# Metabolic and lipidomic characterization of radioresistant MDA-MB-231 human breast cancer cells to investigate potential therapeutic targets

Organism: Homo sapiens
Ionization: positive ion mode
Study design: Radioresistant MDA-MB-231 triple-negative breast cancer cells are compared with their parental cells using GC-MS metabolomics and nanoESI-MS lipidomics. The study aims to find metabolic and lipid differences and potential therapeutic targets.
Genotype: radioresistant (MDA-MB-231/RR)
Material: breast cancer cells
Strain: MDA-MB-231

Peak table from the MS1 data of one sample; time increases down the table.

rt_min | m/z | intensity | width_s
1.75 | 705.5 | 1.8e4 | 4
1.76 | 957.5 | 2.0e4 | 1
1.76 | 686.1 | 1.8e4 | 5
1.76 | 806.9 | 1.7e4 | 2
1.76 | 814.6 | 2.8e4 | 2
1.76 | 835.4 | 2.5e4 | 2
1.76 | 821.1 | 2.2e4 | 7
1.76 | 1033.2 | 1.9e4 | 1
1.76 | 773.5 | 1.8e4 | 5
1.76 | 684.3 | 1.8e4 | 3
1.76 | 599.6 | 1.8e4 | 1
1.76 | 719.8 | 2.7e4 | 1
1.76 | 531.8 | 2.5e4 | 4
1.76 | 1034.1 | 2.0e4 | 3
1.76 | 685.1 | 1.9e4 | 5
1.76 | 721.6 | 1.7e4 | 2
1.76 | 812.7 | 1.7e4 | 16
1.76 | 639.1 | 1.7e4 | 8
1.76 | 735.3 | 1.6e4 | 4
1.76 | 703.5 | 2.7e4 | 4
1.76 | 759.8 | 2.6e4 | 1
1.76 | 813.6 | 2.3e4 | 6
1.76 | 985.4 | 2.2e4 | 3
1.76 | 806.3 | 2.1e4 | 4
1.76 | 792.6 | 1.9e4 | 16
1.76 | 793.5 | 1.7e4 | 2
1.76 | 1041.7 | 1.6e4 | 3
1.76 | 608.9 | 2.9e4 | 5
1.76 | 563.5 | 2.3e4 | 2
1.76 | 823.3 | 2.2e4 | 11
1.76 | 614.1 | 2.0e4 | 11
1.76 | 809.4 | 2.0e4 | 3
1.76 | 777.1 | 1.9e4 | 7
1.76 | 945.4 | 1.7e4 | 1
1.76 | 1021.2 | 1.7e4 | 1
1.77 | 775.2 | 2.3e4 | 6
1.77 | 874.5 | 2.0e4 | 3
1.77 | 848.6 | 1.6e4 | 6
1.77 | 585.2 | 2.7e4 | 9
1.77 | 783.7 | 2.3e4 | 5
